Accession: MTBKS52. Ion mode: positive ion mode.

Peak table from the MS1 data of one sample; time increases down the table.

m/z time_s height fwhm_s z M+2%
567.567 948 6.7e1 35 - -
496.478 948 6.2e1 8 - -
678.687 948 5.6e1 5 - -
549.518 948 5.0e1 13 - -
146.983 948 4.2e1 7 - -
518.475 948 3.6e1 13 1 -
587.527 948 3.5e1 7 - -
452.425 948 1.8e1 4 - -
449.372 948 1.6e1 8 - -
719.723 948 1.5e1 4 - -
664.668 948 7.3e1 6 - -
560.520 948 6.9e1 4 - -
520.488 948 5.7e1 7 1 -
586.528 948 5.5e1 5 - -
619.604 948 5.3e1 5 - -
642.592 948 4.8e1 5 - -
629.574 948 4.6e1 3 - -
585.519 948 2.3e1 4 - -
730.719 948 2.3e1 3 - -
393.290 948 2.2e1 3 - -
600.549 949 6.5e1 9 - -
672.646 949 5.4e1 8 - -
505.255 949 3.3e1 4 - -
529.375 949 3.1e1 8 - -
768.727 949 1.1e1 5 - -
535.500 949 3.8e1 11 - -
707.713 949 2.2e1 8 - -
623.628 950 5.7e1 28 - -
637.637 950 4.7e1 4 - -
575.529 950 4.4e1 14 - -
665.683 950 4.1e1 10 - -
645.611 950 3.9e1 10 - -
559.495 950 2.7e1 11 - -
570.494 950 2.6e1 8 - -
712.674 950 2.3e1 6 - -
486.497 950 2.1e1 5 - -
709.620 950 1.4e1 4 - -
440.423 950 1.1e1 3 - -
591.561 950 7.0e1 23 - -
609.614 950 5.9e1 10 - -
631.592 950 4.5e1 4 - -
468.457 950 3.6e1 12 - -
611.615 950 3.4e1 3 - -
718.715 950 3.2e1 9 - -
626.546 950 3.2e1 4 - -
483.469 950 3.1e1 10 - -
687.666 950 2.7e1 9 - -
671.622 950 2.4e1 9 - -
142.989 950 2.1e1 6 - -
555.574 951 5.9e1 6 - -
569.587 951 4.9e1 5 - -
570.592 951 4.9e1 6 - -
716.706 951 3.4e1 7 - -
720.728 951 2.5e1 5 - -
679.699 951 2.5e1 4 - -
607.591 951 7.1e1 7 - -
546.504 951 6.3e1 15 - -
541.553 951 5.0e1 4 - -
603.562 951 4.7e1 7 - -
583.592 951 4.5e1 13 - -
689.682 951 3.2e1 3 - -
730.703 951 2.7e1 5 - -
744.730 951 2.4e1 8 - -
728.715 951 2.3e1 7 - -
628.578 952 6.4e1 28 - -
601.540 952 3.5e1 7 - -
657.614 952 2.6e1 4 - -
466.432 952 2.5e1 6 - -
430.908 952 2.3e1 3 - -
507.481 952 2.2e1 3 - -
674.651 952 5.6e1 10 - -
140.993 952 5.5e1 5 - -
553.542 952 5.4e1 5 - -
586.537 952 5.2e1 7 - -
678.669 952 4.9e1 4 - -
532.486 952 4.7e1 14 - -
484.482 952 4.1e1 18 - -
702.667 952 4.0e1 3 - -
717.702 952 2.3e1 7 - -
503.430 952 1.4e1 5 - -
572.525 953 5.1e1 6 - -
485.340 953 4.6e1 4 - -
649.637 953 4.1e1 5 - -
669.574 953 1.7e1 4 - -
458.467 953 1.6e1 3 - -
249.914 953 1.3e1 5 - -
755.708 953 1.1e1 3 - -
593.580 953 7.1e1 4 - -
666.679 953 5.6e1 14 - -
584.605 953 4.5e1 10 - -
704.706 953 4.3e1 4 - -
545.481 953 2.3e1 4 - -
600.545 954 6.5e1 10 - -
614.562 954 6.4e1 12 - -
141.979 954 5.4e1 6 - -
656.604 954 4.3e1 4 - -
587.522 954 2.8e1 4 - -
223.992 954 2.5e1 9 - -
510.504 954 7.1e1 12 - -
684.645 954 3.7e1 8 - -
530.469 954 3.0e1 6 - -
490.424 954 1.9e1 3 - -
472.492 954 1.6e1 3 - -
502.427 954 1.2e1 5 - -
498.502 955 5.9e1 19 - -
633.617 955 5.1e1 10 - -
146.981 955 4.0e1 5 - -
675.649 955 3.8e1 5 - -
655.597 955 3.5e1 7 - -
507.275 955 2.9e1 7 - -
223.987 955 2.8e1 7 - -
517.440 955 1.4e1 5 - -
556.579 955 4.4e1 4 - -
509.492 955 4.1e1 4 - -
100.011 955 3.7e1 8 - -
629.580 955 3.6e1 4 - -
625.636 955 3.3e1 5 - -
711.738 955 1.1e1 5 - -
226.954 956 6.9e1 5 - -
672.641 956 6.5e1 14 - -
676.674 956 6.3e1 27 - -
572.513 956 5.5e1 6 - -
637.640 956 5.0e1 10 - -
528.546 956 3.8e1 7 - -
518.461 956 3.6e1 7 1 -
742.727 956 2.2e1 2 - -
471.323 956 1.8e1 5 - -
421.338 956 1.7e1 9 - -
692.690 956 5.9e1 15 - -
563.532 956 5.4e1 8 - -
569.582 956 5.1e1 3 - -
506.465 956 4.5e1 20 - -
643.600 956 3.2e1 8 - -
513.525 956 3.1e1 2 - -
521.492 956 3.1e1 5 - -
504.455 956 3.0e1 5 - -
265.961 956 2.6e1 8 - -
481.454 956 1.5e1 6 - -
658.617 957 6.9e1 6 - -
551.527 957 5.7e1 10 - -
397.291 957 3.9e1 5 - -
587.530 957 3.8e1 6 - -
407.336 957 3.7e1 10 - -
384.338 957 3.1e1 8 - -
726.689 957 2.3e1 6 - -
766.724 957 1.9e1 6 - -
695.724 957 1.7e1 6 - -
136.023 957 1.5e1 6 - -
249.923 957 1.5e1 6 - -
313.237 957 1.5e1 5 - -
441.318 957 6.0e1 4 - -
688.672 957 5.8e1 20 - -
603.561 957 5.7e1 3 - -
539.536 957 5.5e1 28 - -
383.307 957 5.4e1 7 - -
679.705 957 2.0e1 6 - -
186.147 957 1.9e1 6 - -
369.289 957 1.8e1 4 - -
306.892 957 1.2e1 5 - -
664.676 958 7.1e1 11 - -
615.565 958 4.1e1 11 - -
480.458 958 3.7e1 7 - -
544.488 958 3.1e1 6 - -
362.921 958 2.4e1 5 - -
545.475 958 2.2e1 3 - -
490.433 958 2.1e1 4 - -
652.673 958 6.0e1 6 1 -
633.607 958 5.9e1 7 - -
631.598 958 5.3e1 21 - -
702.677 958 5.0e1 14 - -
398.298 958 1.2e1 5 - -
149.933 958 1.2e1 7 - -
512.518 959 6.7e1 15 - -
508.485 959 6.4e1 16 - -
577.548 959 5.7e1 4 - -
704.688 959 5.4e1 4 1 -
535.508 959 3.4e1 8 - -
507.467 959 2.6e1 7 - -
519.458 959 2.0e1 3 - -
355.288 959 1.7e1 5 - -
619.593 959 5.6e1 5 - -
494.469 959 5.5e1 28 - -
649.637 959 5.3e1 3 - -
654.602 959 5.2e1 4 - -
694.691 959 4.4e1 8 - -
680.684 959 4.1e1 5 - -
717.711 959 2.1e1 5 - -
635.626 960 6.1e1 12 - -
589.543 960 5.4e1 8 - -
140.996 960 4.3e1 20 - -
146.985 960 3.9e1 5 - -
732.731 960 3.3e1 4 - -
186.980 960 2.9e1 7 - -
715.679 960 2.3e1 5 - -
729.709 960 1.9e1 5 - -
102.091 960 1.6e1 4 - -
784.757 960 1.5e1 4 - -
583.591 960 5.8e1 16 - -
482.467 960 4.8e1 14 - -
617.579 960 4.7e1 2 - -
558.503 960 4.2e1 20 - -
570.587 960 3.6e1 5 - -
399.316 960 3.0e1 8 - -
486.494 960 2.5e1 5 - -
756.722 960 1.8e1 3 - -
605.579 961 6.7e1 23 - -
690.681 961 6.1e1 13 - -
642.597 961 5.9e1 10 - -
542.565 961 4.1e1 10 - -
492.447 961 3.6e1 14 - -
689.668 961 3.5e1 5 - -
673.631 961 3.3e1 6 - -
533.472 961 2.4e1 3 - -
476.418 961 1.7e1 6 - -
496.481 961 5.4e1 9 - -
523.496 961 4.9e1 8 - -
661.640 961 4.4e1 6 - -
611.623 961 4.3e1 5 - -
615.555 961 3.6e1 4 - -
528.552 961 3.6e1 3 - -
485.331 961 2.3e1 5 - -
129.989 961 1.8e1 8 - -
397.295 962 4.9e1 6 - -
706.705 962 4.7e1 4 - -
639.656 962 4.4e1 6 - -
629.587 962 4.2e1 4 - -
712.661 962 3.4e1 8 - -
760.777 962 1.6e1 4 - -
603.564 962 5.5e1 2 - -
635.630 962 5.4e1 3 - -
111.519 962 4.7e1 13 - -
677.672 962 4.3e1 5 - -
601.551 962 3.6e1 16 - -
500.513 962 2.9e1 3 - -
514.535 962 2.8e1 5 - -
701.678 962 2.5e1 5 - -
478.433 962 2.4e1 3 - -
112.517 962 2.2e1 17 - -
625.527 962 1.7e1 6 - -
565.549 963 7.1e1 19 - -
647.622 963 6.2e1 9 - -
702.690 963 4.7e1 4 - -
525.514 963 4.5e1 15 - -
587.524 963 3.5e1 6 - -
746.747 963 2.7e1 9 - -
571.609 963 2.5e1 4 - -
499.490 963 2.3e1 4 - -
496.489 964 6.0e1 11 - -
600.553 964 6.0e1 15 - -
575.524 964 4.4e1 4 - -
545.485 964 2.2e1 5 - -
456.460 964 2.0e1 5 - -
243.883 964 1.5e1 4 - -
719.730 964 1.5e1 4 - -
186.147 964 1.4e1 3 - -
401.939 964 1.1e1 7 - -
605.570 965 6.5e1 3 - -
658.623 965 6.2e1 8 - -
520.480 965 6.1e1 8 - -
139.988 965 5.8e1 11 - -
563.535 965 5.1e1 4 - -
546.496 965 5.1e1 10 - -
141.982 965 3.9e1 4 - -
518.469 965 3.8e1 4 - -
541.554 965 3.7e1 9 - -
581.581 965 7.1e1 16 - -
510.493 965 6.8e1 4 - -
556.572 965 5.0e1 9 - -
645.609 965 4.7e1 10 - -
559.502 965 2.7e1 6 - -
103.958 965 2.7e1 15 - -
621.605 966 7.1e1 11 - -
158.964 966 6.5e1 29 - -
570.582 966 4.3e1 4 - -
509.487 966 2.5e1 4 - -
519.472 966 2.4e1 4 - -
313.236 966 1.8e1 7 - -
512.514 966 7.1e1 15 - -
598.624 966 4.0e1 5 - -
514.521 966 3.1e1 4 - -
573.514 966 3.0e1 7 - -
838.809 966 1.2e1 7 - -
626.594 967 6.0e1 6 - -
631.587 967 5.4e1 8 - -
724.666 967 2.5e1 10 - -
768.733 967 1.4e1 6 - -
452.429 967 1.4e1 7 - -
112.110 967 1.2e1 5 - -
605.583 967 7.0e1 8 - -
642.586 967 6.7e1 4 - -
623.629 967 6.3e1 17 - -
670.628 967 4.6e1 12 - -
584.597 967 4.5e1 5 - -
714.687 967 4.0e1 5 - -
625.634 967 3.9e1 4 - -
700.670 967 3.7e1 12 1 -
786.791 967 1.7e1 5 - -
170.096 967 1.2e1 5 - -
662.655 968 7.3e1 4 - -
678.677 968 7.1e1 21 - -
553.549 968 6.7e1 13 - -
635.623 968 5.9e1 5 - -
656.614 968 5.7e1 17 - -
338.340 968 4.9e1 7 - -
651.652 968 4.5e1 8 - -
689.680 968 3.4e1 4 - -
571.488 968 2.5e1 5 - -
129.988 968 2.0e1 3 - -
534.497 968 7.1e1 4 - -
520.488 968 5.3e1 14 - -
555.569 968 4.9e1 7 - -
728.706 968 3.0e1 6 - -
690.680 969 6.2e1 17 - -
614.559 969 5.8e1 2 1 -
726.686 969 2.6e1 3 - -
707.720 969 2.2e1 5 - -
469.922 969 1.9e1 4 - -
498.908 969 1.9e1 7 - -
458.485 969 1.7e1 6 - -
676.676 969 7.3e1 3 - -
665.668 969 4.9e1 12 - -
572.510 969 4.8e1 13 - -
684.637 969 4.1e1 14 - -
521.474 969 3.5e1 7 - -
136.024 969 1.6e1 8 - -
586.535 970 5.9e1 12 - -
686.656 970 5.2e1 11 - -
694.704 970 4.8e1 13 - -
547.498 970 4.2e1 13 - -
730.711 970 4.1e1 7 - -
611.631 970 3.7e1 9 - -
518.464 970 3.3e1 3 - -
717.691 970 2.7e1 5 - -
513.521 970 2.3e1 5 - -
633.607 970 6.0e1 7 - -
649.633 970 4.9e1 10 - -
542.550 970 4.8e1 4 - -
720.727 970 3.5e1 3 - -
659.627 970 3.3e1 5 - -
585.620 970 1.5e1 5 - -
430.913 971 4.9e1 8 - -
509.481 971 3.9e1 4 - -
186.983 971 2.9e1 11 - -
679.677 971 2.9e1 4 - -
326.873 971 1.7e1 3 - -
467.420 971 1.6e1 4 - -
186.156 971 1.1e1 5 - -
639.652 971 5.2e1 4 - -
561.514 971 4.3e1 5 - -
691.681 971 3.9e1 3 - -
341.267 971 2.1e1 7 - -
495.466 971 2.0e1 5 - -
619.590 972 7.0e1 10 - -
560.520 972 6.2e1 3 - -
362.933 972 2.9e1 9 - -
519.464 972 1.8e1 5 - -
505.454 972 1.8e1 6 - -
579.559 972 6.8e1 21 - -
521.486 972 3.3e1 5 - -
627.566 972 3.3e1 3 - -
504.444 972 2.6e1 11 - -
149.935 972 1.4e1 2 - -
567.564 973 6.7e1 10 - -
522.503 973 6.7e1 5 - -
645.610 973 5.3e1 15 - -
537.521 973 4.7e1 4 - -
716.695 973 3.6e1 5 - -
601.531 973 3.2e1 5 - -
595.599 973 5.9e1 4 - -
537.514 973 4.8e1 16 - -
514.525 973 2.8e1 6 - -
393.302 973 1.7e1 7 - -
142.994 973 1.1e1 6 - -
591.559 974 6.5e1 4 - -
637.642 974 4.8e1 3 - -
718.720 974 4.3e1 12 - -
184.984 974 4.3e1 10 - -
498.895 974 3.3e1 5 - -
443.329 974 3.2e1 16 - -
708.724 974 2.8e1 5 - -
145.957 974 1.8e1 8 - -
569.579 974 6.0e1 5 - -
600.541 974 5.4e1 5 - -
659.619 974 4.4e1 16 - -
675.648 974 4.1e1 6 - -
507.459 974 3.0e1 9 - -
497.493 974 2.2e1 6 - -
697.642 974 1.9e1 5 - -
243.876 974 1.4e1 5 - -
102.127 974 1.1e1 6 - -
649.645 975 4.9e1 7 - -
525.510 975 4.7e1 5 - -
677.674 975 4.6e1 6 - -
338.342 975 4.6e1 4 - -
573.516 975 3.2e1 5 - -
186.152 975 2.0e1 5 - -
730.699 975 3.5e1 4 - -
468.453 975 2.3e1 7 - -
522.499 976 6.9e1 16 - -
546.501 976 5.3e1 13 - -
